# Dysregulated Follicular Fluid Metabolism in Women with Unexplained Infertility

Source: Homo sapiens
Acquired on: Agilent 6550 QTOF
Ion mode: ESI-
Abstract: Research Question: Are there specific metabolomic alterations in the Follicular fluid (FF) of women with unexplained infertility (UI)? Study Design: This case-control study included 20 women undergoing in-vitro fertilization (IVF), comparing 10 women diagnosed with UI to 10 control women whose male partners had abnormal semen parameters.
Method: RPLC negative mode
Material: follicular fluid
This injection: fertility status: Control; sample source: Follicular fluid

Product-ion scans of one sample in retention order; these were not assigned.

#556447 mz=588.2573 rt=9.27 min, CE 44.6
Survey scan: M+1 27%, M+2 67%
110.8955 : 83 / 125.0921 : 83 / 127.0632 : 78 / 152.9952 : 76 / 154.8328 : 81 / 166.9683 : 72 / 168.0402 : 101 / 182.9574 : 78 / 224.0650 : 252 / 255.2312 : 130 / 257.0062 : 60 / 261.9253 : 61 / 288.9742 : 70 / 292.9543 : 60 / 303.0077 : 100 / 303.2258 : 87 / 304.2348 : 64 / 305.2457 : 999 / 306.2241 : 104 / 306.2546 : 66 / 307.2650 : 69 / 317.2346 : 83 / 320.9882 : 82 / 329.0021 : 85 / 342.9951 : 72 / 362.9480 : 70 / 368.0005 : 78 / 383.9674 : 74 / 392.9732 : 64 / 395.9771 : 86 / 401.9890 : 62 / 408.9681 : 82 / 411.0263 : 70 / 420.9878 : 78 / 442.9545 : 106 / 559.9865 : 95

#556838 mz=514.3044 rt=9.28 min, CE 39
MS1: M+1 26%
152.9700 : 35 / 152.9913 : 177 / 168.0399 : 999 / 169.0399 : 38 / 224.0664 : 643 / 225.0691 : 57 / 232.9363 : 31 / 239.2361 : 686 / 240.2404 : 152 / 241.2150 : 59 / 242.2191 : 38 / 358.9788 : 33 / 377.1917 : 52 / 377.2438 : 332 / 378.2458 : 93 / 390.9752 : 36 / 395.2478 : 55 / 464.3118 : 206 / 465.3160 : 142 / 466.3244 : 691 / 467.3320 : 179

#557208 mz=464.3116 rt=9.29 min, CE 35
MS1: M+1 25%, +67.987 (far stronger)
109.0371 : 45 / 110.9800 : 46 / 134.9820 : 140 / 140.0106 : 492 / 152.9945 : 336 / 168.0399 : 999 / 169.0462 : 90 / 181.0390 : 101 / 185.1521 : 55 / 194.0602 : 85 / 196.0381 : 180 / 196.0586 : 50 / 212.1993 : 65 / 224.0644 : 357 / 225.0661 : 50 / 232.9959 : 54 / 237.2216 : 86 / 239.2334 : 581 / 240.2399 : 160 / 241.2143 : 124 / 269.2477 : 243 / 291.0056 : 71 / 294.9836 : 50 / 299.1669 : 66 / 303.9889 : 52 / 304.9823 : 54 / 305.2559 : 51 / 306.0223 : 56 / 375.2188 : 72 / 377.2393 : 204 / 378.2399 : 77 / 386.9636 : 52 / 395.2450 : 47 / 403.2543 : 123 / 429.3020 : 49 / 464.3097 : 285

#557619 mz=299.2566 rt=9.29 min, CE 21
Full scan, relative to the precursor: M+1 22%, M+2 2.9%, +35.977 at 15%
116.9929 : 144 / 130.9937 : 161 / 144.9903 : 153 / 154.9690 : 149 / 176.9996 : 140 / 185.0192 : 249 / 187.1370 : 155 / 190.9928 : 138 / 198.9751 : 186 / 205.0025 : 137 / 208.1059 : 142 / 208.9802 : 161 / 214.9928 : 215 / 219.0009 : 130 / 220.9818 : 136 / 229.1568 : 149 / 231.9490 : 198 / 232.9840 : 305 / 233.9692 : 183 / 234.9970 : 271 / 236.9976 : 210 / 238.9815 : 446 / 239.0282 : 191 / 240.9592 : 214 / 241.0672 : 311 / 252.9697 : 286 / 253.2508 : 999 / 254.2560 : 276 / 255.0005 : 194 / 259.2328 : 193 / 261.0075 : 227 / 262.0040 : 149 / 263.0136 : 166 / 280.9804 : 428 / 282.9739 : 340 / 299.2539 : 544

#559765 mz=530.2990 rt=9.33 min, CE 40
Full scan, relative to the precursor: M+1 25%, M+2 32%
168.0416 : 32 / 224.0668 : 110 / 255.2315 : 999 / 256.2347 : 157

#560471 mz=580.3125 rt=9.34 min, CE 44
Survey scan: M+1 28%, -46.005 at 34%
152.9927 : 129 / 168.0408 : 131 / 224.0667 : 295 / 242.0756 : 78 / 303.2332 : 65 / 304.2352 : 46 / 305.2450 : 999 / 306.2472 : 289 / 307.2606 : 804 / 308.2645 : 192 / 309.2760 : 53 / 352.9788 : 47

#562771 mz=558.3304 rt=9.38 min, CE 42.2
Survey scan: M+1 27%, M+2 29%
168.0416 : 36 / 224.0664 : 88 / 281.2464 : 128 / 282.2505 : 38 / 283.2626 : 999 / 284.2658 : 213

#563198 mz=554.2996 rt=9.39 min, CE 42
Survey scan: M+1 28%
152.9942 : 39 / 168.0411 : 44 / 224.0676 : 128 / 279.2299 : 54 / 281.2468 : 999 / 282.2498 : 164 / 283.2625 : 389

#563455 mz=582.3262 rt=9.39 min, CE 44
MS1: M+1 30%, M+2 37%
152.9964 : 39 / 168.0416 : 107 / 224.0676 : 196 / 305.2436 : 106 / 306.2493 : 35 / 307.2163 : 44 / 307.2619 : 999 / 308.2648 : 213 / 309.2755 : 161

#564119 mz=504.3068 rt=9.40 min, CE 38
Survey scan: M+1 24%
152.9935 : 42 / 168.0408 : 69 / 224.0668 : 137 / 279.2295 : 78 / 281.2464 : 999 / 282.2494 : 224 / 283.2614 : 633

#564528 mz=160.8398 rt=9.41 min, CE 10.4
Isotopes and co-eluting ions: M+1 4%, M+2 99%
118.0291 : 999 / 119.0066 : 36 / 142.9878 : 563

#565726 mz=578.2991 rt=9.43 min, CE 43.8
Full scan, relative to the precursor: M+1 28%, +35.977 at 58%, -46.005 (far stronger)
152.9908 : 71 / 162.8374 : 35 / 168.0415 : 230 / 224.0661 : 278 / 242.0767 : 94 / 259.2358 : 42 / 261.2560 : 31 / 295.2623 : 43 / 303.2315 : 300 / 305.2462 : 999 / 306.2174 : 33 / 306.2484 : 207 / 307.2602 : 575 / 344.9754 : 33 / 352.9808 : 34

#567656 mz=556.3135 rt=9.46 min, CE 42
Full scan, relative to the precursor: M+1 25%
168.0410 : 49 / 224.0678 : 96 / 281.2461 : 244 / 282.2494 : 58 / 283.2621 : 999 / 284.2647 : 199

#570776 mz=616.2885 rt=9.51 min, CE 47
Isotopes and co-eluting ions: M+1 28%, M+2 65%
116.9944 : 592 / 134.9971 : 412 / 152.9940 : 866 / 154.8983 : 999 / 156.8866 : 327 / 186.9856 : 740 / 224.0642 : 436 / 231.0067 : 370 / 241.0074 : 424 / 268.0752 : 346 / 272.9953 : 371 / 275.0084 : 394 / 276.9847 : 522 / 283.2192 : 501 / 284.2465 : 413 / 284.2717 : 438 / 290.9847 : 428 / 291.9656 : 408 / 296.9194 : 448 / 303.2393 : 480 / 308.9896 : 783 / 316.9791 : 397 / 327.9909 : 434 / 344.9737 : 344 / 360.9939 : 474 / 370.0339 : 451 / 377.0533 : 445 / 377.9868 : 366 / 382.9515 : 351 / 389.9704 : 437 / 420.9563 : 530 / 432.9890 : 443 / 445.9898 : 448 / 463.0189 : 387 / 470.9798 : 556 / 471.9776 : 632

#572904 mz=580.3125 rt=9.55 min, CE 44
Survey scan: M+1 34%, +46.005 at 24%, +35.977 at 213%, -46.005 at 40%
152.9951 : 56 / 168.0407 : 110 / 224.0663 : 222 / 242.0778 : 47 / 259.2396 : 31 / 305.2454 : 257 / 306.2477 : 37 / 307.2620 : 999 / 308.2643 : 178 / 309.2770 : 417

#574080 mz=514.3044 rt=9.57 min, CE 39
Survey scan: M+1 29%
106.9932 : 63 / 132.9578 : 58 / 134.9811 : 66 / 137.0520 : 56 / 152.9925 : 144 / 168.0410 : 999 / 169.0418 : 94 / 182.9887 : 72 / 199.0145 : 57 / 218.9859 : 80 / 222.9970 : 61 / 224.0289 : 115 / 224.0668 : 741 / 239.2354 : 427 / 240.2358 : 137 / 241.2141 : 203 / 272.9887 : 111 / 318.9797 : 54 / 322.9885 : 69 / 328.9748 : 56 / 332.9711 : 54 / 340.9715 : 56 / 350.9792 : 54 / 375.2236 : 76 / 377.1756 : 65 / 377.2438 : 410 / 378.2428 : 75 / 388.9839 : 86 / 395.2486 : 107 / 416.9691 : 54 / 464.2678 : 76 / 464.3073 : 256 / 465.3157 : 71 / 466.2515 : 88 / 466.3258 : 894 / 467.3272 : 194

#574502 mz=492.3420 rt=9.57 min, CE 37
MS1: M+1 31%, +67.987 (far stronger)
140.0109 : 32 / 152.9977 : 63 / 168.0406 : 376 / 224.0650 : 112 / 225.0669 : 41 / 242.0745 : 33 / 269.2457 : 999 / 270.2480 : 256 / 376.9823 : 33 / 403.2596 : 137 / 492.3427 : 100

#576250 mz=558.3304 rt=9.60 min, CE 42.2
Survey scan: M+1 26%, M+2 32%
224.0684 : 103 / 283.2627 : 999 / 283.3493 : 33 / 284.2666 : 251

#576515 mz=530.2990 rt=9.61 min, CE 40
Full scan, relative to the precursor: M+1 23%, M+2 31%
224.0683 : 86 / 255.2303 : 999 / 256.2339 : 169

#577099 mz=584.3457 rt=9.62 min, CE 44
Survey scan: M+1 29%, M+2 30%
152.9926 : 40 / 168.0403 : 37 / 224.0671 : 114 / 242.0757 : 34 / 307.2589 : 38 / 309.2770 : 999 / 310.2794 : 215

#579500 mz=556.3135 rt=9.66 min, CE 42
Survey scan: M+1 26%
168.0417 : 32 / 224.0681 : 90 / 283.2627 : 999 / 284.2662 : 181

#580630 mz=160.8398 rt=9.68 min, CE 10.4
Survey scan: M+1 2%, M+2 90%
118.0254 : 644 / 119.0071 : 236 / 127.8733 : 238 / 143.8647 : 101 / 143.9184 : 64 / 160.8387 : 999

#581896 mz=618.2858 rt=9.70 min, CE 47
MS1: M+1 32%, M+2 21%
112.9838 : 194 / 118.9800 : 248 / 125.0959 : 270 / 132.9939 : 200 / 146.9845 : 301 / 152.9928 : 227 / 154.8946 : 456 / 154.9946 : 394 / 156.8674 : 257 / 156.8938 : 404 / 168.0432 : 799 / 191.0053 : 312 / 192.9857 : 277 / 224.0722 : 360 / 230.0076 : 202 / 241.9494 : 197 / 251.0905 : 341 / 255.9967 : 354 / 271.9831 : 256 / 283.2603 : 999 / 290.9546 : 310 / 303.2339 : 635 / 308.9849 : 287 / 335.9480 : 246 / 346.9934 : 273 / 370.9946 : 210 / 371.9327 : 303 / 374.9943 : 228 / 392.9991 : 199 / 426.9820 : 242 / 440.9748 : 273 / 469.9788 : 246 / 470.9577 : 284 / 474.9580 : 267 / 495.9525 : 222 / 500.9954 : 237

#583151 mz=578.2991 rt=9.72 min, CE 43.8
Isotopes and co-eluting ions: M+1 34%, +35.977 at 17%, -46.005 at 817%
112.9845 : 64 / 113.0943 : 92 / 116.9874 : 94 / 127.0661 : 75 / 134.9891 : 98 / 152.9941 : 205 / 163.1396 : 74 / 168.0398 : 447 / 224.0666 : 449 / 240.9873 : 81 / 242.0789 : 215 / 261.9984 : 69 / 282.9810 : 66 / 292.9818 : 83 / 295.2585 : 68 / 297.1891 : 61 / 302.9728 : 85 / 303.2295 : 726 / 304.2377 : 135 / 305.2466 : 999 / 306.2471 : 78 / 307.2215 : 127 / 307.2614 : 820 / 314.9880 : 100 / 323.9553 : 69 / 326.9825 : 107 / 334.9979 : 85 / 352.9269 : 66 / 352.9793 : 165 / 364.9810 : 65 / 392.9949 : 62 / 402.9694 : 68 / 456.9703 : 77 / 470.9455 : 70 / 480.9920 : 62 / 504.9954 : 66

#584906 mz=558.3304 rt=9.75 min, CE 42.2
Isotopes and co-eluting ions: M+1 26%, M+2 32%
224.0683 : 126 / 283.2625 : 999 / 284.2658 : 233

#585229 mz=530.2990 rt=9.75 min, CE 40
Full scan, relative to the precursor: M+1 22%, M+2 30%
168.0389 : 44 / 224.0677 : 114 / 255.2305 : 999 / 256.2335 : 196 / 309.2758 : 34

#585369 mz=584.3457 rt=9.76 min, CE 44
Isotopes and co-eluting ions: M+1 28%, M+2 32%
168.0386 : 64 / 224.0671 : 128 / 309.2769 : 999 / 310.2797 : 221

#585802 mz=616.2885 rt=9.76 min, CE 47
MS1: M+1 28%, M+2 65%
110.9872 : 139 / 117.0307 : 123 / 168.9931 : 104 / 170.8920 : 151 / 223.0003 : 141 / 224.0459 : 95 / 224.0685 : 198 / 226.9366 : 118 / 242.0415 : 109 / 242.9697 : 124 / 255.0001 : 151 / 282.9694 : 164 / 283.2616 : 999 / 284.2616 : 315 / 298.9678 : 127 / 340.9111 : 99 / 345.0255 : 197 / 348.9689 : 109 / 351.0078 : 109 / 354.0307 : 115 / 360.9865 : 179 / 364.9343 : 160 / 364.9813 : 194 / 369.9602 : 109 / 382.9726 : 117 / 390.9797 : 172 / 396.9921 : 92 / 402.9612 : 132 / 404.9490 : 183 / 408.9937 : 118 / 409.8955 : 103 / 410.9862 : 120 / 414.9453 : 102 / 414.9790 : 123 / 433.0260 : 180 / 447.9480 : 216

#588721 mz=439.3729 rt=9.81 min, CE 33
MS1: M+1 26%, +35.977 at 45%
100.0495 : 73 / 113.0735 : 60 / 120.9900 : 53 / 141.0906 : 42 / 141.1272 : 127 / 142.1277 : 44 / 159.1031 : 89 / 160.8401 : 88 / 171.1014 : 171 / 185.1168 : 999 / 186.1186 : 165 / 187.1154 : 86 / 228.9984 : 41 / 230.9806 : 41 / 262.9691 : 42 / 266.9818 : 61 / 279.2302 : 330 / 280.2302 : 80 / 280.2511 : 41 / 281.2433 : 396 / 282.2459 : 87 / 297.2264 : 41 / 297.2433 : 85 / 298.2436 : 49 / 305.2416 : 51 / 306.2473 : 59 / 308.9854 : 42 / 311.2552 : 58 / 334.9697 : 45 / 336.9881 : 53 / 377.3142 : 76 / 380.9774 : 57 / 383.2965 : 120 / 384.2961 : 75 / 385.3071 : 50 / 402.9754 : 53

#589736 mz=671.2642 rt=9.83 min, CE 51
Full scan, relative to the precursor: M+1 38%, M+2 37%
125.0891 : 250 / 136.0056 : 152 / 139.1109 : 175 / 144.8646 : 179 / 146.8642 : 994 / 146.9854 : 222 / 148.8618 : 999 / 150.8569 : 147 / 154.8851 : 234 / 155.0936 : 177 / 168.9811 : 189 / 179.1053 : 162 / 182.9947 : 187 / 212.9863 : 170 / 249.0589 : 276 / 282.9918 : 171 / 283.9941 : 239 / 326.9452 : 143 / 334.9865 : 233 / 344.9750 : 358 / 356.9879 : 176 / 371.9926 : 154 / 374.9745 : 168 / 376.9682 : 181 / 402.9720 : 176 / 404.9739 : 262 / 405.0098 : 149 / 411.9849 : 178 / 414.9804 : 240 / 426.8745 : 164 / 426.9775 : 176 / 427.9717 : 188 / 431.1459 : 142 / 492.9552 : 171 / 494.9810 : 206 / 564.9928 : 172

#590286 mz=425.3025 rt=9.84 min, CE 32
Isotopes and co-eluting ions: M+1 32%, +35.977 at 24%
126.9995 : 192 / 127.1128 : 164 / 137.0923 : 90 / 154.9766 : 192 / 155.0287 : 127 / 155.1022 : 106 / 164.0701 : 171 / 167.9914 : 112 / 186.9973 : 109 / 192.9893 : 177 / 206.9877 : 124 / 214.9831 : 129 / 222.9695 : 118 / 231.9802 : 106 / 234.9877 : 107 / 241.0079 : 122 / 242.9820 : 124 / 267.2281 : 108 / 283.0326 : 140 / 283.2165 : 103 / 290.9845 : 176 / 304.9978 : 106 / 313.2358 : 133 / 322.9864 : 88 / 342.9396 : 110 / 346.9628 : 91 / 350.9999 : 195 / 359.9762 : 119 / 360.9687 : 160 / 364.3092 : 90 / 368.9665 : 113 / 369.2740 : 999 / 370.2784 : 552 / 371.2831 : 129 / 384.9647 : 151 / 425.2993 : 547

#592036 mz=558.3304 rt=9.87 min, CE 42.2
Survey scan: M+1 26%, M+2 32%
168.0410 : 39 / 224.0679 : 95 / 283.2618 : 999 / 284.2661 : 187

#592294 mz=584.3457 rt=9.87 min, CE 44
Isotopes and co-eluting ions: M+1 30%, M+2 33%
152.9917 : 35 / 224.0649 : 64 / 309.2779 : 999 / 310.2807 : 204 / 311.2832 : 40

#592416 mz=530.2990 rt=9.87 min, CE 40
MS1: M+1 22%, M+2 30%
152.9929 : 34 / 168.0415 : 32 / 224.0685 : 89 / 255.2308 : 999 / 256.2341 : 195 / 309.2741 : 34

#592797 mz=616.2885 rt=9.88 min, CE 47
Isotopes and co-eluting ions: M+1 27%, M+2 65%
100.9991 : 570 / 176.9913 : 310 / 183.9870 : 532 / 192.9858 : 626 / 194.9826 : 421 / 196.9078 : 338 / 200.9961 : 278 / 223.9141 : 320 / 224.0677 : 485 / 242.9811 : 272 / 244.9594 : 344 / 247.0000 : 449 / 253.0027 : 450 / 283.2663 : 999 / 286.1931 : 437 / 288.9622 : 308 / 293.0021 : 381 / 297.2784 : 258 / 300.9942 : 307 / 308.9952 : 411 / 311.0142 : 338 / 315.0124 : 432 / 323.0840 : 394 / 326.9705 : 443 / 329.0080 : 294 / 330.9847 : 403 / 354.9329 : 284 / 357.2310 : 265 / 364.9764 : 392 / 373.0072 : 342 / 383.9823 : 556 / 392.9742 : 270 / 398.9880 : 470 / 404.9896 : 306 / 414.9727 : 418 / 437.1517 : 378

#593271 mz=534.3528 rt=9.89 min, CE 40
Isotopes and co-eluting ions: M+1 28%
152.9962 : 34 / 168.0407 : 81 / 224.0685 : 150 / 255.2298 : 45 / 279.2272 : 33 / 309.2777 : 999 / 310.2789 : 224 / 311.2875 : 34 / 316.9801 : 40 / 337.3055 : 80 / 475.4118 : 33 / 519.4036 : 41

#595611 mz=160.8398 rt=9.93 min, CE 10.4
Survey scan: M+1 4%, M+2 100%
117.0057 : 180 / 118.0257 : 581 / 136.9990 : 173 / 142.9850 : 71 / 145.9733 : 246 / 160.8390 : 999

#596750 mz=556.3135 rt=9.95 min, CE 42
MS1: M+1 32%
168.0413 : 36 / 224.0672 : 99 / 283.2624 : 999 / 284.2655 : 175

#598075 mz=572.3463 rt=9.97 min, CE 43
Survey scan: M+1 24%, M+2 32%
152.9945 : 43 / 168.0312 : 42 / 168.0419 : 81 / 224.0658 : 122 / 297.2766 : 999 / 298.2814 : 251

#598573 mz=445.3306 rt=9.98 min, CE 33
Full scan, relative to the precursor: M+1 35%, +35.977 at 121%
132.9925 : 208 / 152.9890 : 152 / 162.8351 : 999 / 164.8301 : 213 / 176.0587 : 151 / 177.1080 : 145 / 193.0261 : 146 / 204.9833 : 169 / 210.9992 : 146 / 222.1586 : 211 / 236.9868 : 160 / 240.9861 : 230 / 246.9971 : 197 / 248.9930 : 194 / 256.9805 : 224 / 258.9969 : 232 / 260.9924 : 215 / 265.0294 : 202 / 279.2329 : 243 / 296.2051 : 189 / 308.9721 : 207 / 322.9907 : 146 / 369.9679 : 182 / 378.9698 : 159 / 384.3319 : 212 / 401.3344 : 290 / 402.3415 : 148 / 403.3543 : 502 / 404.3229 : 202 / 406.9895 : 236 / 408.9757 : 195 / 411.3495 : 168 / 420.9904 : 176 / 428.9424 : 171 / 429.3223 : 326 / 445.3296 : 206
